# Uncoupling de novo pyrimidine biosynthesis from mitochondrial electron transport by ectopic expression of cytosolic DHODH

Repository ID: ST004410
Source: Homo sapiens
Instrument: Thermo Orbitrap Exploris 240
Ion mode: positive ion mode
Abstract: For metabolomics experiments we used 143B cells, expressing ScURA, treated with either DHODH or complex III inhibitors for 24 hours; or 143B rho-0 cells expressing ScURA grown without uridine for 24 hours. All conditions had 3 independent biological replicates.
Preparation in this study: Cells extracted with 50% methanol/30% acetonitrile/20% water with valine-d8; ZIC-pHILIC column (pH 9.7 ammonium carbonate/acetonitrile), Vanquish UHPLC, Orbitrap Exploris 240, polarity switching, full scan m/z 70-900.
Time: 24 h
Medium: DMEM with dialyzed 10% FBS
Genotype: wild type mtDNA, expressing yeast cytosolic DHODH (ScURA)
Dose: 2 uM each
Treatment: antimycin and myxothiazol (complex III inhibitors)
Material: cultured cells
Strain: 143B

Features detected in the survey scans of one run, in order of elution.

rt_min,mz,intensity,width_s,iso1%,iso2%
4.60,389.203,2.0e5,20,23,-
4.60,514.312,1.3e5,49,31,-
4.60,212.101,1.2e5,13,-,-
4.60,291.070,9.5e4,15,-,-
4.61,280.090,1.8e5,43,-,-
4.61,132.107,1.3e5,15,-,-
4.64,194.022,4.0e5,9,-,-
4.64,86.098,1.2e5,13,-,-
4.64,316.285,7.1e4,7,-,-
4.66,150.054,3.0e5,5,-,-
4.68,172.040,1.3e5,17,-,-
4.69,266.013,7.6e4,27,-,-
4.72,194.048,5.9e5,17,-,-
4.72,150.055,3.9e5,5,-,-
4.72,150.062,3.8e5,17,-,-
4.72,150.053,2.0e5,6,-,-
4.74,194.022,6.0e5,6,7,5
4.74,148.043,2.9e5,16,-,-
4.74,102.037,7.5e4,17,-,-
4.75,151.055,2.1e5,16,-,-
4.75,188.035,1.6e5,18,-,-
4.77,166.053,2.2e5,20,-,-
4.77,220.118,1.8e5,4,-,-
4.77,361.146,1.4e5,16,-,-
4.77,405.110,1.3e5,20,-,-
4.77,377.011,1.1e5,10,-,-
4.77,355.029,8.6e4,4,-,-
4.78,190.107,1.0e6,17,-,-
4.78,151.058,4.3e5,17,-,-
4.78,388.190,2.3e5,18,20,-
4.78,61.011,7.2e4,12,-,-
4.80,102.055,3.7e5,19,-,-
4.80,150.054,3.6e5,10,-,-
4.80,176.038,2.5e5,59,-,-
4.80,212.090,1.5e5,39,-,-
4.80,365.055,1.1e5,15,-,-
4.80,87.026,7.3e4,14,-,-
4.82,407.160,1.4e5,20,-,-
4.83,152.063,1.6e5,4,-,-
4.83,212.088,9.9e4,46,-,-
4.85,191.048,2.2e5,22,-,-
4.88,150.066,7.5e4,16,-,-
4.89,194.048,7.3e5,9,-,-
4.92,150.064,1.4e5,20,-,-
4.92,213.123,9.6e4,83,-,-
4.96,195.123,3.7e5,7,-,-
4.96,188.065,1.2e5,7,-,-
4.97,250.051,7.1e5,71,-,-
4.97,205.090,1.3e5,7,-,-
4.97,310.140,1.1e5,30,-,-
4.97,212.102,8.8e4,22,-,-
4.97,491.178,7.2e4,33,-,-
4.99,258.108,2.9e5,47,-,-
5.00,243.053,3.9e5,20,13,-
5.02,443.229,1.3e5,18,-,-
5.02,219.076,9.5e4,19,-,-
5.02,251.054,7.6e4,37,-,-
5.02,342.203,7.0e4,50,-,-
5.03,409.187,6.2e5,15,31,-
5.03,460.149,2.1e5,22,17,-
5.03,157.076,9.7e4,16,-,-
5.03,686.221,6.7e4,12,-,-
5.03,232.040,6.7e4,30,-,-
5.05,249.061,1.0e6,20,13,-
5.05,227.079,1.0e6,19,-,-
5.05,416.185,4.3e5,19,-,-
5.05,431.169,3.1e5,15,-,-
5.05,206.094,1.9e5,17,-,-
5.05,139.050,1.6e5,34,-,-
5.05,462.199,8.6e4,16,-,-
5.05,438.167,7.6e4,16,-,-
5.06,146.060,2.7e5,17,16,-
5.06,216.066,2.6e5,40,-,-
5.06,220.118,7.9e4,7,-,-
5.08,218.092,2.4e5,18,-,-
5.08,188.076,1.7e5,17,-,-
5.08,132.081,1.0e5,18,-,-
5.08,207.101,1.0e5,15,-,-
5.08,188.078,7.9e4,10,-,-
5.10,171.149,5.9e5,48,-,-
5.10,188.066,2.4e5,9,-,-
5.10,205.092,2.1e5,9,-,-
5.10,221.092,1.7e5,21,-,-
5.10,228.082,1.4e5,18,-,-
5.10,475.133,9.6e4,18,-,-
5.10,417.189,9.6e4,18,-,-
5.10,160.076,9.1e4,14,-,-
5.10,158.027,8.2e4,54,-,-
5.10,432.173,7.7e4,17,-,-
5.11,170.060,2.0e5,17,-,-
5.11,130.065,1.2e5,20,-,-
5.11,175.087,1.0e5,18,-,-
5.11,222.097,7.4e4,49,-,-
5.13,445.165,3.2e5,70,-,-
5.13,204.087,1.4e5,52,-,-
5.14,131.070,6.9e4,9,-,-
5.19,85.076,8.1e5,4,-,-
5.19,103.087,4.8e5,4,-,-
5.19,98.071,4.0e5,7,-,-
5.19,195.123,3.9e5,22,-,-
